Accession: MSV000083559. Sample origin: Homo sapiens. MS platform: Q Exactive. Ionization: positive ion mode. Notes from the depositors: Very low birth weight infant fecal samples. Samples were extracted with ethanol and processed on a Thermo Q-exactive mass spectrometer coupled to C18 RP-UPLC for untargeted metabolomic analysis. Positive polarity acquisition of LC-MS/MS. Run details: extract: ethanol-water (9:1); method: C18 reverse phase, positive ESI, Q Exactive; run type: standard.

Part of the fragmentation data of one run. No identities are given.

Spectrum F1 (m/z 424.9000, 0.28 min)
m/z & Intensity \\
90.9767 & 1000 \\
220.9346 & 664 \\
288.9214 & 433 \\
360.8537 & 72 \\
80.9481 & 39 \\

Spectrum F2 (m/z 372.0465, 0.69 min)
m/z & Intensity \\
260.0680 & 1000 \\
232.0732 & 552 \\
278.0776 & 174 \\
261.0708 & 162 \\
91.0571 & 159 \\
233.0776 & 124 \\
285.0086 & 52 \\
89.0599 & 41 \\
90.9767 & 37 \\
304.0556 & 36 \\
73.0472 & 36 \\

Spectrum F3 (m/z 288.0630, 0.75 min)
m/z & Intensity \\
90.9767 & 1000 \\
220.9351 & 236 \\
288.0631 & 202 \\
212.0921 & 115 \\
224.0928 & 107 \\
237.9086 & 103 \\
265.9028 & 56 \\
111.0439 & 55 \\
57.0704 & 51 \\
71.0859 & 44 \\
242.1026 & 44 \\
154.0871 & 42 \\
84.9595 & 37 \\

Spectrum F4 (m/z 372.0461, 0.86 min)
m/z & Intensity \\
260.0681 & 1000 \\
232.0736 & 566 \\
91.0574 & 274 \\
261.0718 & 233 \\
278.0795 & 231 \\
73.0472 & 136 \\
285.0089 & 120 \\
89.0597 & 63 \\
355.0706 & 53 \\
233.0766 & 49 \\
90.9763 & 42 \\
327.1619 & 41 \\
133.0862 & 41 \\
304.0574 & 34 \\

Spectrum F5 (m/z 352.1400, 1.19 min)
m/z & Intensity \\
192.1021 & 1000 \\
90.9769 & 135 \\
193.1053 & 111 \\
149.0603 & 35 \\

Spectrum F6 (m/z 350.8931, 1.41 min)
m/z & Intensity \\
90.9766 & 1000 \\
192.1017 & 844 \\
149.0597 & 149 \\
220.9340 & 106 \\
154.8367 & 78 \\
200.9715 & 73 \\
50.0056 & 49 \\

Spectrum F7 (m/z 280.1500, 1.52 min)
m/z & Intensity \\
262.1437 & 1000 \\
234.1126 & 479 \\
280.1538 & 447 \\
149.0236 & 184 \\
263.1467 & 168 \\
164.1068 & 155 \\
235.1139 & 32 \\

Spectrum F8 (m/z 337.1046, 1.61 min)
m/z & Intensity \\
262.1437 & 1000 \\
337.1045 & 422 \\
294.1694 & 231 \\
216.1022 & 214 \\
234.1127 & 87 \\
188.1073 & 75 \\
248.1278 & 71 \\
189.1148 & 69 \\
101.0599 & 35 \\

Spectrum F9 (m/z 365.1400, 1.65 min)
m/z & Intensity \\
365.1368 & 1000 \\
206.1176 & 232 \\
318.0965 & 67 \\
73.9919 & 52 \\
61.9460 & 48 \\

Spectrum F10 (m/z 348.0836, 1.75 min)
m/z & Intensity \\
348.0847 & 1000 \\
276.0629 & 201 \\
311.7293 & 64 \\
269.7356 & 60 \\
176.9770 & 56 \\
223.8786 & 56 \\
58.0654 & 53 \\
163.0471 & 51 \\

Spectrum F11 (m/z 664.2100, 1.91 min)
m/z & Intensity \\
210.0891 & 1000 \\
228.0999 & 818 \\
386.1213 & 806 \\
342.1309 & 200 \\
368.1117 & 182 \\
387.1244 & 164 \\
207.0268 & 159 \\
211.0928 & 136 \\
324.1206 & 111 \\
229.1030 & 100 \\
301.0736 & 85 \\
343.1375 & 45 \\
137.0211 & 39 \\
323.0541 & 36 \\
340.0790 & 32 \\

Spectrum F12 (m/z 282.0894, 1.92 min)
m/z & Intensity \\
206.0392 & 1000 \\
124.0870 & 637 \\
158.0069 & 452 \\
108.0444 & 271 \\
282.0898 & 184 \\
92.0495 & 151 \\
205.0469 & 110 \\
125.0907 & 102 \\
207.0427 & 92 \\
213.1136 & 76 \\
204.0439 & 63 \\
157.0152 & 57 \\
109.0478 & 55 \\
122.0713 & 39 \\
159.0106 & 39 \\
188.0285 & 36 \\

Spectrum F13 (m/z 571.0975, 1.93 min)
m/z & Intensity \\
301.0724 & 1000 \\
293.0134 & 176 \\
302.0752 & 143 \\
146.0690 & 34 \\

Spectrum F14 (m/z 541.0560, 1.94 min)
m/z & Intensity \\
156.0114 & 1000 \\
271.0316 & 610 \\
108.0444 & 156 \\
92.0495 & 94 \\
272.0339 & 73 \\
157.0150 & 57 \\
116.0278 & 37 \\

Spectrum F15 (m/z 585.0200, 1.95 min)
m/z & Intensity \\
271.0316 & 1000 \\
314.9950 & 956 \\
156.0114 & 783 \\
315.9980 & 126 \\
108.0445 & 105 \\
92.0496 & 36 \\

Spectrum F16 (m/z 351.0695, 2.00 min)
m/z & Intensity \\
351.0695 & 1000 \\
205.0848 & 424 \\
173.0948 & 370 \\
90.9768 & 119 \\
174.0986 & 50 \\
334.1645 & 20 \\
149.0599 & 19 \\
231.0690 & 19 \\
206.0883 & 17 \\
287.1054 & 17 \\
282.9052 & 13 \\

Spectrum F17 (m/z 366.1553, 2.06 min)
m/z & Intensity \\
192.1019 & 1000 \\
206.1177 & 167 \\
193.1053 & 97 \\
90.9766 & 80 \\

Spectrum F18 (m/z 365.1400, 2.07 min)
m/z & Intensity \\
192.1022 & 1000 \\
365.1362 & 785 \\
206.1177 & 127 \\
318.0963 & 116 \\
336.1083 & 69 \\
313.6941 & 35 \\
295.8114 & 31 \\

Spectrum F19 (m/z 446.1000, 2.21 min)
m/z & Intensity \\
446.1024 & 1000 \\
415.1130 & 308 \\
254.1407 & 203 \\
253.1335 & 146 \\
286.1306 & 136 \\
269.1288 & 106 \\
91.0575 & 66 \\
152.1067 & 54 \\
167.0556 & 35 \\
184.1971 & 35 \\
416.1189 & 35 \\
73.0473 & 34 \\
225.0448 & 29 \\
81.0927 & 25 \\
82.9758 & 23 \\

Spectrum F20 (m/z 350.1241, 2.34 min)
m/z & Intensity \\
350.1239 & 1000 \\
332.1129 & 770 \\
90.9768 & 303 \\
333.1158 & 123 \\
194.1177 & 98 \\
149.0599 & 88 \\
272.0916 & 47 \\
282.9055 & 37 \\
162.0903 & 33 \\
290.1005 & 28 \\
220.9329 & 25 \\
232.9290 & 25 \\
304.8544 & 24 \\

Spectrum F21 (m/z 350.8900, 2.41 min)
m/z & Intensity \\
90.9767 & 1000 \\
149.0601 & 327 \\
282.9041 & 136 \\
237.0388 & 79 \\
193.8757 & 72 \\
153.9967 & 70 \\

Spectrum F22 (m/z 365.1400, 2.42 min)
m/z & Intensity \\
365.1372 & 1000 \\
98.0601 & 136 \\
260.0912 & 56 \\
175.0389 & 53 \\
222.1125 & 50 \\
176.1081 & 32 \\
257.3058 & 31 \\
243.0993 & 30 \\
279.3243 & 28 \\
282.9056 & 28 \\
58.0838 & 27 \\
146.8388 & 27 \\
57.0811 & 23 \\

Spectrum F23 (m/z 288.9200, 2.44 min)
m/z & Intensity \\
90.9768 & 1000 \\
220.9348 & 240 \\
244.0970 & 103 \\
71.0855 & 30 \\

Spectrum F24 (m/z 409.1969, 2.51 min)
m/z & Intensity \\
364.1394 & 1000 \\
368.1115 & 825 \\
365.1419 & 236 \\
80.9479 & 226 \\
369.1162 & 111 \\
378.7495 & 66 \\
351.1684 & 66 \\
90.9767 & 65 \\
249.2681 & 62 \\
147.8552 & 61 \\
353.0234 & 61 \\
99.0497 & 52 \\
55.0522 & 48 \\
53.0246 & 47 \\

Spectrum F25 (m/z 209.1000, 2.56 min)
m/z & Intensity \\
84.9599 & 1000 \\
143.9969 & 440 \\
125.9863 & 215 \\
102.9703 & 182 \\
131.0492 & 164 \\
209.0965 & 129 \\
103.0543 & 100 \\
150.0661 & 67 \\
168.0770 & 56 \\
120.9809 & 53 \\
162.0075 & 41 \\

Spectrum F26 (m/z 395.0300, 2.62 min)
m/z & Intensity \\
385.0491 & 1000 \\
367.0387 & 983 \\
355.0458 & 276 \\
368.0437 & 177 \\
386.0509 & 170 \\
349.0295 & 119 \\
370.0253 & 106 \\
352.0135 & 91 \\
390.0514 & 58 \\
366.9922 & 40 \\
364.1409 & 32 \\

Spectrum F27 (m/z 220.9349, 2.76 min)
m/z & Intensity \\
90.9768 & 1000 \\
119.0491 & 155 \\
58.0656 & 122 \\
178.1226 & 119 \\

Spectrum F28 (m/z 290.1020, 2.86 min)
m/z & Intensity \\
90.9768 & 1000 \\
290.1021 & 914 \\
272.0913 & 455 \\
220.9342 & 237 \\
228.1024 & 66 \\
200.1071 & 41 \\
157.0716 & 39 \\

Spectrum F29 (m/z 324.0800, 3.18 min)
m/z & Intensity \\
324.0840 & 1000 \\
170.0925 & 592 \\
156.0112 & 378 \\
168.0770 & 203 \\
169.0843 & 178 \\
108.0445 & 119 \\
92.0494 & 68 \\
282.9054 & 32 \\
232.9289 & 30 \\
87.0441 & 29 \\
64.9779 & 23 \\

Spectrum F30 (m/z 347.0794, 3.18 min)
m/z & Intensity \\
274.0705 & 1000 \\
256.0602 & 535 \\
347.0794 & 385 \\
275.0742 & 185 \\
80.9479 & 183 \\
302.1021 & 125 \\
149.0597 & 104 \\
257.0632 & 45 \\
90.9765 & 44 \\
279.0892 & 36 \\
278.8938 & 32 \\
